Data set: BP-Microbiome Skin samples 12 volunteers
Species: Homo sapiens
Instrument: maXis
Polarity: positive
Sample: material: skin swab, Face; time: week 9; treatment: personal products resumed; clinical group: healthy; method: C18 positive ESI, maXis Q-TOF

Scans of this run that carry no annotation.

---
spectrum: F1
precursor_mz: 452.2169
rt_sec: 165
x: [110.072, 116.066, 129.923, 139.056, 156.074, 161.062, 181.050, 181.072, 191.107, 221.051, 225.110, 233.153, 237.146, 240.140, 253.129, 277.115, 294.181, 299.111, 303.192, 305.022, 342.816, 357.077, 375.251, 378.087, 398.263, 406.201, 407.194, 408.122, 417.992, 433.219, 436.116, 437.180, 445.893, 450.220, 450.261, 452.221]
rel: [20, 13, 10, 11, 29, 13, 10, 13, 17, 18, 13, 12, 14, 15, 14, 13, 11, 12, 12, 18, 14, 14, 13, 12, 12, 20, 13, 13, 13, 30, 14, 11, 21, 11, 13, 100]

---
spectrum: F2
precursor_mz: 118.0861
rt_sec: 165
x: [104.972, 118.086]
rel: [10, 100]

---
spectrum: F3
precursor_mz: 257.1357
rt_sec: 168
x: [112.085, 115.074, 135.085, 155.104, 163.074, 163.112, 181.141, 193.093, 203.138, 215.037, 217.082, 220.921, 221.078, 221.116, 225.086, 233.205, 233.290, 234.183, 238.149, 239.137, 241.069, 241.150, 251.053, 257.133]
rel: [39, 30, 30, 31, 27, 25, 24, 20, 32, 31, 26, 24, 35, 23, 30, 12, 9, 14, 18, 32, 28, 40, 20, 100]

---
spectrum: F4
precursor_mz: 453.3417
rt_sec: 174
x: [82.916, 120.031, 120.081, 155.062, 157.091, 167.038, 181.047, 181.080, 191.025, 199.101, 200.064, 209.163, 215.075, 227.182, 228.161, 229.158, 239.134, 246.079, 271.089, 287.078, 323.147, 328.108, 343.100, 348.186, 375.236, 389.082, 391.092, 405.080, 419.148, 423.731, 433.224, 433.716, 435.328, 437.246, 451.253, 453.343]
rel: [58, 41, 34, 37, 51, 48, 83, 43, 36, 35, 33, 39, 41, 36, 49, 39, 42, 38, 46, 33, 36, 49, 41, 50, 42, 41, 40, 39, 39, 45, 41, 48, 38, 42, 48, 100]

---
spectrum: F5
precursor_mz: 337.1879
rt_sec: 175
x: [87.043, 121.101, 123.111, 125.046, 139.051, 139.115, 141.098, 143.084, 147.054, 156.133, 159.093, 160.994, 178.056, 181.082, 199.095, 199.143, 203.140, 205.003, 213.053, 217.117, 221.116, 222.155, 233.098, 250.147, 259.044, 261.147, 275.130, 284.158, 292.071, 292.870, 317.146, 318.043, 319.178, 319.299, 335.149, 337.184]
rel: [17, 14, 19, 18, 23, 21, 17, 12, 17, 12, 17, 20, 20, 14, 13, 22, 23, 12, 18, 11, 16, 14, 16, 12, 18, 17, 23, 11, 18, 14, 15, 14, 13, 17, 16, 100]

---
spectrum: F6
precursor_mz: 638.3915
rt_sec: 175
x: [120.086, 137.075, 167.071, 210.115, 238.096, 251.094, 283.144, 291.127, 305.127, 307.155, 315.111, 321.131, 339.182, 351.174, 351.204, 354.194, 356.120, 363.166, 369.222, 369.291, 383.199, 386.080, 406.293, 407.192, 413.146, 421.185, 423.244, 425.205, 428.240, 434.147, 442.090, 493.316, 557.179, 567.693, 621.370, 630.826]
rel: [25, 24, 26, 26, 25, 42, 38, 26, 27, 24, 29, 43, 29, 26, 27, 35, 37, 25, 34, 24, 32, 33, 30, 25, 27, 25, 29, 27, 27, 26, 24, 32, 28, 31, 100, 34]

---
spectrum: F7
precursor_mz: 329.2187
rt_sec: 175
x: [111.081, 112.083, 112.100, 119.088, 120.079, 121.105, 128.085, 137.059, 149.061, 151.041, 151.078, 156.076, 158.098, 171.041, 175.116, 182.065, 187.116, 204.946, 207.101, 209.117, 211.073, 219.081, 250.079, 268.177, 277.122, 278.195, 283.174, 295.161, 295.189, 299.249, 303.102, 311.052, 311.196, 312.069, 321.698, 329.218]
rel: [11, 13, 13, 11, 12, 15, 12, 26, 13, 13, 12, 12, 12, 11, 14, 12, 16, 11, 11, 18, 12, 10, 12, 12, 12, 12, 11, 20, 14, 11, 13, 13, 11, 12, 11, 100]

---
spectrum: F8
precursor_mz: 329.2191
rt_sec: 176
x: [85.068, 105.035, 107.046, 111.046, 116.071, 135.081, 137.057, 149.058, 151.037, 151.073, 155.105, 158.093, 161.032, 167.069, 175.079, 181.047, 185.117, 191.097, 207.141, 211.079, 241.085, 253.086, 254.175, 255.101, 268.158, 270.170, 271.145, 274.188, 285.114, 287.085, 287.809, 299.091, 302.096, 314.134, 327.082, 329.218]
rel: [63, 43, 55, 47, 45, 58, 56, 100, 90, 45, 92, 54, 48, 53, 51, 59, 44, 45, 48, 44, 46, 47, 42, 44, 47, 55, 53, 53, 51, 44, 47, 71, 49, 43, 51, 100]

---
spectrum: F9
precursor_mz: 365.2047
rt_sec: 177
x: [82.898, 108.089, 133.101, 140.052, 140.132, 142.047, 144.115, 165.127, 167.068, 168.072, 174.110, 177.092, 178.085, 179.132, 180.070, 183.048, 183.110, 187.108, 218.138, 220.098, 235.146, 243.070, 267.091, 273.753, 311.213, 320.113, 329.185, 330.178, 331.169, 347.148, 347.196, 348.226, 349.173, 350.065, 350.177, 365.206]
rel: [34, 39, 57, 42, 46, 29, 60, 39, 74, 85, 31, 29, 30, 41, 61, 29, 54, 33, 35, 38, 46, 39, 56, 42, 46, 35, 61, 36, 35, 38, 32, 35, 43, 58, 31, 100]

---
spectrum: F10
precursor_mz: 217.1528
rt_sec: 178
x: [95.084, 111.113, 113.101, 121.103, 139.114, 140.113, 144.060, 155.072, 155.111, 157.124, 163.089, 173.081, 173.124, 183.099, 183.169, 191.005, 199.044, 201.111]
rel: [70, 45, 64, 100, 53, 40, 57, 40, 47, 96, 44, 55, 53, 35, 13, 32, 35, 57]

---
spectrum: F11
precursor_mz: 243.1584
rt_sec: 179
x: [125.096, 157.126, 159.078, 159.972, 165.094, 168.072, 168.142, 189.109, 207.148, 215.016, 218.176, 225.109, 225.149, 227.126]
rel: [100, 49, 51, 69, 84, 75, 12, 61, 66, 74, 73, 55, 58, 99]

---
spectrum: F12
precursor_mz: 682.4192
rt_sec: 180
x: [89.061, 133.083, 137.059, 167.094, 177.115, 181.052, 182.056, 187.040, 191.066, 199.061, 219.099, 262.092, 265.145, 313.123, 325.201, 329.085, 331.150, 337.194, 349.143, 355.029, 383.031, 383.210, 397.225, 417.184, 427.068, 443.278, 467.206, 536.135, 568.090, 584.718, 610.620, 625.117, 637.158, 665.393, 675.988, 682.411]
rel: [49, 34, 38, 41, 44, 46, 44, 53, 44, 66, 44, 37, 36, 40, 36, 37, 49, 41, 39, 51, 38, 51, 35, 41, 44, 40, 39, 41, 46, 69, 51, 56, 44, 66, 45, 100]

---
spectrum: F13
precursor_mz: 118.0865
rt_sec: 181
x: [113.625, 118.085]
rel: [14, 100]

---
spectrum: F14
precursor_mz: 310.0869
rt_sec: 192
x: [97.026, 101.060, 110.983, 111.079, 121.105, 139.048, 139.082, 149.093, 151.041, 151.117, 152.103, 167.115, 173.099, 179.103, 187.148, 193.041, 193.140, 197.081, 211.088, 213.146, 227.050, 237.048, 245.073, 247.203, 249.189, 251.040, 265.155, 273.076, 274.089, 274.125, 276.120, 291.113, 293.023, 293.135, 293.186, 310.092]
rel: [36, 52, 50, 33, 43, 41, 36, 44, 32, 37, 57, 53, 42, 30, 32, 39, 39, 42, 29, 36, 32, 34, 33, 33, 28, 30, 31, 32, 36, 34, 53, 47, 46, 35, 30, 100]

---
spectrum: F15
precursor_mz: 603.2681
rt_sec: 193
x: [114.025, 183.067, 184.073, 193.091, 197.100, 198.089, 205.091, 208.089, 209.047, 223.116, 225.161, 227.056, 228.063, 233.086, 235.094, 241.078, 245.072, 249.066, 263.081, 265.079, 281.091, 282.118, 339.106, 394.148, 395.084, 415.163, 416.169, 417.134, 417.172, 417.221, 433.175, 458.197, 563.301, 573.186, 600.382, 601.294]
rel: [5, 5, 5, 6, 6, 6, 6, 5, 8, 5, 5, 18, 6, 6, 6, 5, 25, 5, 35, 6, 6, 5, 5, 5, 5, 100, 25, 5, 6, 7, 9, 5, 5, 5, 5, 6]

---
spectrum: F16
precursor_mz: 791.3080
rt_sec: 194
x: [120.079, 223.134, 233.032, 233.086, 247.078, 302.099, 309.130, 311.104, 337.110, 351.215, 369.035, 371.184, 375.005, 395.203, 397.205, 399.161, 429.203, 449.182, 454.128, 528.206, 530.095, 545.065, 546.207, 559.143, 569.133, 581.305, 602.127, 603.203, 604.202, 605.202, 605.284, 606.275, 610.016, 616.617, 692.278, 771.323]
rel: [11, 11, 13, 14, 10, 10, 9, 10, 10, 15, 11, 9, 11, 20, 12, 11, 10, 11, 11, 14, 10, 12, 11, 11, 10, 10, 12, 100, 68, 11, 10, 12, 12, 9, 10, 11]

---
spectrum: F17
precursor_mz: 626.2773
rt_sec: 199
x: [150.065, 179.105, 199.140, 224.097, 235.130, 239.156, 252.068, 259.073, 276.103, 279.141, 279.972, 280.138, 291.135, 297.145, 298.149, 299.152, 303.116, 309.150, 315.158, 316.167, 321.138, 333.197, 335.138, 340.106, 359.049, 363.056, 368.180, 383.082, 394.140, 401.675, 409.196, 426.781, 445.193, 447.153, 553.563, 602.361]
rel: [29, 32, 30, 34, 33, 36, 41, 40, 28, 78, 28, 31, 39, 100, 31, 30, 42, 33, 51, 33, 34, 31, 31, 34, 30, 39, 36, 40, 41, 48, 36, 30, 34, 38, 35, 38]

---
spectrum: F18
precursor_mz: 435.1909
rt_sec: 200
x: [89.057, 100.050, 107.049, 114.089, 115.072, 121.068, 125.057, 134.039, 139.050, 151.075, 153.076, 167.069, 175.121, 177.052, 178.093, 181.051, 207.135, 221.072, 233.077, 236.140, 243.178, 255.101, 289.146, 337.201, 344.231, 350.180, 371.203, 373.221, 381.232, 391.123, 391.245, 399.239, 416.097, 417.235, 419.197, 435.191]
rel: [16, 11, 18, 14, 12, 13, 11, 17, 27, 16, 12, 12, 15, 17, 16, 14, 13, 16, 16, 14, 18, 12, 14, 12, 12, 14, 12, 12, 14, 13, 13, 13, 12, 14, 14, 100]

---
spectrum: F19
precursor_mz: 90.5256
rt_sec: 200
x: [79.019]
rel: [100]

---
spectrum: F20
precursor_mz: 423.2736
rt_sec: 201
x: [89.063, 102.066, 106.044, 124.079, 125.935, 129.055, 133.086, 159.075, 165.096, 167.143, 177.111, 178.114, 208.071, 210.121, 216.152, 257.083, 260.110, 264.049, 277.138, 285.161, 300.095, 343.093, 346.200, 349.225, 365.196, 385.728, 395.230, 398.093, 401.010, 405.185, 406.247, 406.742, 407.243, 409.952, 415.760, 421.222]
rel: [46, 60, 54, 56, 42, 47, 100, 55, 50, 42, 85, 39, 61, 42, 56, 59, 51, 37, 50, 45, 42, 54, 39, 37, 37, 42, 41, 39, 37, 41, 97, 37, 51, 48, 49, 38]

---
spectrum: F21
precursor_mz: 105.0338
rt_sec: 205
x: [95.049, 105.034]
rel: [11, 100]

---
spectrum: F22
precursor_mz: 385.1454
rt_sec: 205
x: [125.095, 155.104, 159.088, 170.065, 176.159, 189.125, 204.133, 206.124, 219.023, 219.102, 223.140, 229.116, 231.163, 233.117, 235.073, 245.111, 267.163, 291.036, 300.089, 303.023, 323.126, 325.216, 333.171, 346.052, 347.178, 349.166, 351.204, 360.685, 365.188, 366.188, 367.265, 369.203, 373.225, 383.193, 383.234, 385.148]
rel: [19, 24, 26, 18, 28, 28, 30, 17, 28, 26, 32, 24, 21, 18, 25, 20, 23, 24, 16, 19, 19, 19, 28, 26, 17, 26, 24, 27, 19, 21, 21, 20, 24, 28, 26, 100]

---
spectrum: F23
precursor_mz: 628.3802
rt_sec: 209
x: [89.055, 133.085, 137.996, 163.074, 177.105, 181.085, 209.085, 210.035, 238.139, 273.070, 304.076, 333.125, 343.944, 358.736, 367.200, 383.203, 389.031, 400.671, 421.173, 438.973, 442.914, 499.140, 511.167, 519.027, 521.806, 523.115, 527.768, 549.184, 586.570, 611.364, 611.858, 619.860, 620.362, 621.390, 622.858, 625.888]
rel: [47, 43, 58, 100, 47, 47, 47, 46, 38, 44, 46, 44, 47, 40, 38, 50, 41, 40, 43, 45, 41, 41, 47, 40, 41, 37, 54, 40, 55, 51, 55, 48, 55, 50, 61, 45]

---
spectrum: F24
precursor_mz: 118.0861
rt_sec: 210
x: [105.523, 118.086]
rel: [12, 100]

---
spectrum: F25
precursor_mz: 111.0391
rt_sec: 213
x: [79.019, 87.007, 88.004, 88.020, 97.025, 99.013, 100.034]
rel: [90, 97, 93, 93, 73, 100, 83]

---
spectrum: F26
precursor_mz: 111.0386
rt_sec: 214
x: [87.004, 88.027, 99.013, 102.058]
rel: [94, 84, 100, 36]

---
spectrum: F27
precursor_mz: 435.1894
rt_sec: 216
x: [107.049, 108.053, 121.040, 121.059, 137.091, 139.049, 140.049, 143.108, 155.087, 165.053, 167.069, 167.120, 173.057, 173.130, 181.053, 188.099, 209.085, 253.278, 257.067, 269.041, 269.184, 290.019, 293.149, 299.197, 331.201, 357.137, 358.164, 399.907, 415.217, 417.183, 418.181, 418.205, 432.202, 432.338, 433.228, 435.192]
rel: [35, 23, 32, 28, 23, 25, 29, 24, 22, 19, 25, 19, 24, 23, 17, 24, 22, 19, 20, 20, 22, 24, 17, 25, 21, 19, 20, 20, 31, 51, 25, 26, 24, 22, 36, 100]

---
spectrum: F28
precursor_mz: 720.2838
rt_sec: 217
x: [133.083, 152.042, 159.076, 167.080, 169.128, 181.049, 181.073, 182.054, 199.058, 207.095, 221.057, 227.062, 253.079, 291.161, 305.155, 327.176, 337.110, 343.104, 361.120, 365.153, 415.242, 451.219, 454.498, 455.227, 493.228, 497.134, 523.161, 546.337, 568.005, 588.281, 619.222, 620.256, 655.244, 677.152, 710.399, 717.437]
rel: [47, 35, 39, 41, 36, 100, 50, 81, 37, 46, 52, 40, 40, 35, 36, 50, 41, 37, 37, 60, 42, 38, 37, 44, 37, 36, 36, 37, 39, 39, 36, 37, 41, 37, 44, 42]

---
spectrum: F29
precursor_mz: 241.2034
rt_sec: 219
x: [105.033, 109.027, 115.085, 137.033, 151.112, 153.088, 154.031, 154.128, 157.136, 177.108, 221.945, 223.024, 223.063, 223.137, 223.167, 223.188, 225.113, 227.050, 233.056, 233.108, 241.206]
rel: [57, 44, 32, 23, 42, 63, 32, 53, 17, 32, 31, 32, 43, 54, 58, 28, 16, 21, 45, 41, 100]

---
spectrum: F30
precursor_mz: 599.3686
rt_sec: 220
x: [133.085, 155.099, 159.070, 159.123, 168.039, 177.110, 184.172, 211.096, 211.131, 221.146, 232.110, 265.084, 283.087, 297.076, 318.202, 322.122, 324.105, 339.135, 343.155, 354.206, 362.178, 363.147, 371.150, 393.186, 424.173, 477.159, 486.308, 536.250, 543.298, 569.318, 579.399, 590.660, 590.858, 592.357, 597.296, 597.355]
rel: [53, 27, 25, 39, 33, 33, 32, 27, 30, 27, 29, 28, 25, 29, 28, 27, 25, 34, 25, 38, 34, 27, 39, 26, 26, 26, 29, 31, 32, 25, 25, 28, 100, 38, 47, 62]

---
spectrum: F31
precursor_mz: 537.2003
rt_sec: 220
x: [107.050, 115.963, 134.965, 177.113, 181.047, 181.085, 195.821, 209.118, 237.076, 249.107, 265.169, 269.821, 294.065, 298.730, 305.144, 318.178, 331.122, 338.209, 339.120, 349.173, 360.130, 379.143, 410.250, 415.979, 418.147, 431.140, 437.022, 450.173, 453.210, 460.280, 465.253, 475.085, 504.230, 517.302, 535.239, 537.204]
rel: [16, 17, 15, 17, 15, 17, 16, 16, 16, 15, 19, 20, 18, 15, 18, 18, 20, 20, 15, 17, 16, 15, 15, 19, 19, 15, 16, 17, 15, 16, 15, 16, 15, 16, 17, 100]

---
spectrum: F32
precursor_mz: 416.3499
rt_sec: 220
x: [85.068, 99.044, 140.103, 153.088, 183.105, 209.157, 210.118, 211.177, 213.030, 225.068, 226.122, 227.056, 233.080, 240.119, 244.153, 245.086, 248.173, 257.045, 270.177, 275.067, 276.074, 281.184, 315.065, 316.156, 347.111, 356.225, 363.185, 374.893, 379.147, 379.200, 380.204, 399.228, 400.226, 401.133, 401.249, 416.352]
rel: [8, 7, 7, 9, 7, 6, 8, 9, 10, 6, 7, 8, 10, 7, 7, 8, 8, 7, 8, 7, 7, 8, 7, 9, 9, 7, 8, 8, 8, 7, 9, 8, 8, 8, 12, 100]

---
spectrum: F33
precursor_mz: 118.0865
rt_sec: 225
x: [84.369, 118.086]
rel: [2, 100]

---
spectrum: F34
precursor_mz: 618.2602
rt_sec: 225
x: [123.078, 127.050, 131.077, 162.015, 217.091, 228.157, 235.097, 259.149, 277.095, 281.137, 300.113, 331.958, 335.094, 365.207, 381.209, 390.172, 401.149, 413.211, 418.090, 425.258, 432.144, 437.109, 437.226, 484.381, 497.276, 504.604, 514.187, 521.121, 551.250, 565.379, 595.341, 598.270, 598.367, 604.311, 615.237, 618.265]
rel: [32, 38, 38, 32, 43, 45, 43, 34, 31, 31, 37, 45, 47, 31, 34, 31, 40, 32, 37, 45, 41, 46, 65, 39, 42, 37, 37, 45, 39, 35, 37, 55, 32, 32, 57, 100]

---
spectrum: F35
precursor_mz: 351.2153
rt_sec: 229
x: [95.051, 100.046, 107.052, 137.059, 164.071, 167.058, 179.113, 183.099, 190.094, 206.126, 207.098, 210.087, 215.139, 228.091, 234.025, 256.093, 272.190, 294.164, 298.929, 301.126, 311.911, 313.208, 334.113, 334.203, 349.188, 351.210]
rel: [24, 25, 32, 49, 42, 41, 39, 38, 26, 24, 27, 43, 21, 37, 27, 30, 24, 27, 40, 25, 24, 17, 23, 26, 30, 100]

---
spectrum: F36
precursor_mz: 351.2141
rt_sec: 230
x: [86.097, 91.053, 107.068, 127.075, 145.095, 149.098, 158.067, 164.112, 165.953, 183.102, 184.074, 191.115, 204.088, 232.168, 250.181, 256.156, 259.162, 262.121, 277.814, 280.128, 289.211, 307.019, 315.174, 315.210, 317.132, 331.136, 333.082, 333.179, 333.306, 335.182, 342.202, 349.173, 349.199, 351.211]
rel: [9, 14, 15, 15, 15, 17, 8, 11, 7, 15, 14, 17, 19, 19, 10, 7, 8, 13, 3, 13, 5, 4, 18, 18, 9, 15, 14, 16, 3, 6, 14, 16, 24, 100]

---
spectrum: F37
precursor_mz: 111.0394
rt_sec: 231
x: [87.004, 88.023, 90.007, 99.012]
rel: [86, 100, 98, 93]

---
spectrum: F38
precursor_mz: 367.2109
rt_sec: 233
x: [141.131, 157.103, 162.096, 183.105, 201.123, 207.101, 208.089, 213.129, 221.158, 227.140, 228.145, 230.073, 236.082, 254.086, 260.161, 267.156, 288.113, 307.252, 308.836, 309.200, 311.223, 313.176, 328.119, 329.225, 331.194, 348.011, 348.215, 349.214, 350.240, 351.182, 352.173, 353.107, 365.131, 365.191, 365.237, 367.212]
rel: [43, 38, 26, 42, 36, 39, 36, 31, 45, 47, 18, 30, 50, 43, 50, 37, 36, 39, 21, 36, 28, 44, 53, 50, 38, 26, 36, 33, 19, 31, 18, 26, 100, 51, 26, 61]

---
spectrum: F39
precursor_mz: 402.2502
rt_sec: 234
x: [105.035, 109.067, 125.097, 135.079, 143.105, 145.045, 180.094, 181.079, 186.138, 187.072, 197.089, 211.132, 217.094, 228.926, 233.095, 247.113, 305.207, 307.081, 315.089, 319.100, 321.103, 331.187, 341.104, 348.190, 348.868, 349.195, 349.221, 359.195, 365.196, 367.183, 367.210, 369.123, 383.199, 383.249, 385.186, 400.321]
rel: [54, 49, 53, 57, 41, 53, 46, 47, 55, 46, 39, 39, 46, 42, 66, 46, 68, 47, 44, 62, 43, 42, 40, 41, 38, 54, 56, 53, 43, 50, 100, 42, 39, 60, 66, 43]

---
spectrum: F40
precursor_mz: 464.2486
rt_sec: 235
x: [86.090, 89.057, 133.081, 141.091, 160.060, 166.060, 171.073, 189.113, 196.150, 199.131, 217.141, 227.149, 229.161, 230.149, 233.074, 242.122, 243.104, 251.154, 265.153, 271.148, 279.197, 302.943, 332.197, 346.281, 350.203, 355.093, 367.170, 374.885, 381.671, 405.112, 414.914, 427.191, 427.278, 446.288, 447.223, 459.261]
rel: [45, 42, 40, 52, 50, 46, 64, 43, 42, 100, 50, 45, 55, 60, 56, 52, 40, 64, 47, 47, 42, 47, 47, 55, 43, 51, 46, 45, 42, 40, 54, 41, 43, 45, 41, 47]
